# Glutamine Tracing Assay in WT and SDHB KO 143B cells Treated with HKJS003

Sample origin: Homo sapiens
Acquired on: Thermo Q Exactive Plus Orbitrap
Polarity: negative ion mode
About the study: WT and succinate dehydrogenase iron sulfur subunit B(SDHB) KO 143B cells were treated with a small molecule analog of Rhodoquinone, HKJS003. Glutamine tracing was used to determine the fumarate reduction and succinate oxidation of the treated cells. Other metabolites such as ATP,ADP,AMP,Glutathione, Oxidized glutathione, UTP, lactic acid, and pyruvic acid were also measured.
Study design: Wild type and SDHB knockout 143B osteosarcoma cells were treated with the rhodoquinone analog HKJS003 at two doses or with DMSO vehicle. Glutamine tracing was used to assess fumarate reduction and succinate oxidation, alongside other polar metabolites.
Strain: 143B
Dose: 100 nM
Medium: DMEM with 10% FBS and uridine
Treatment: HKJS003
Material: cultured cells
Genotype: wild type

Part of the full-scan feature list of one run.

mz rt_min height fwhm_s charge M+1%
115.075 9.64 7.1e5 119 - -
133.013 9.66 2.8e7 13 1 5
136.023 9.66 2.0e7 13 - -
137.027 9.66 1.7e7 13 1 1
115.003 9.66 2.9e6 13 1 6
221.060 9.66 2.5e6 14 1 8
118.013 9.66 2.3e6 10 - -
78.958 9.68 1.2e7 9 - -
414.846 9.69 5.1e5 14 1 6
96.968 9.71 2.6e7 14 - -
168.990 9.71 6.5e6 13 1 3
176.935 9.71 3.9e6 17 - -
119.016 9.71 1.4e6 7 - -
107.035 9.71 1.4e6 4 - -
338.989 9.71 9.7e5 9 - -
266.968 9.71 7.0e5 10 - -
194.946 9.73 5.8e6 19 - -
129.091 9.73 7.8e5 16 - -
481.167 9.73 4.7e5 13 1 23
292.924 9.74 9.8e5 16 - -
314.906 9.74 6.0e5 20 - -
179.055 9.76 5.0e6 13 1 7
334.880 9.76 7.6e5 20 - -
216.928 9.76 6.2e5 26 - -
268.916 9.76 1.4e6 14 - -
196.894 9.80 9.2e6 29 - -
197.894 9.80 1.1e6 29 1 13
174.946 9.80 5.1e5 73 - -
178.884 9.83 2.0e6 30 - -
254.913 9.83 1.0e6 20 - -
289.033 9.83 5.1e5 12 1 9
194.900 9.83 5.1e5 25 - -
236.903 9.83 4.7e5 22 - -
78.958 9.85 7.6e6 12 - -
107.035 9.85 4.7e6 12 - -
83.024 9.85 2.4e6 7 - -
145.051 9.85 2.4e6 10 - -
131.035 9.85 1.4e6 12 1 7
122.035 9.85 1.3e6 10 - -
91.029 9.85 1.2e6 25 - -
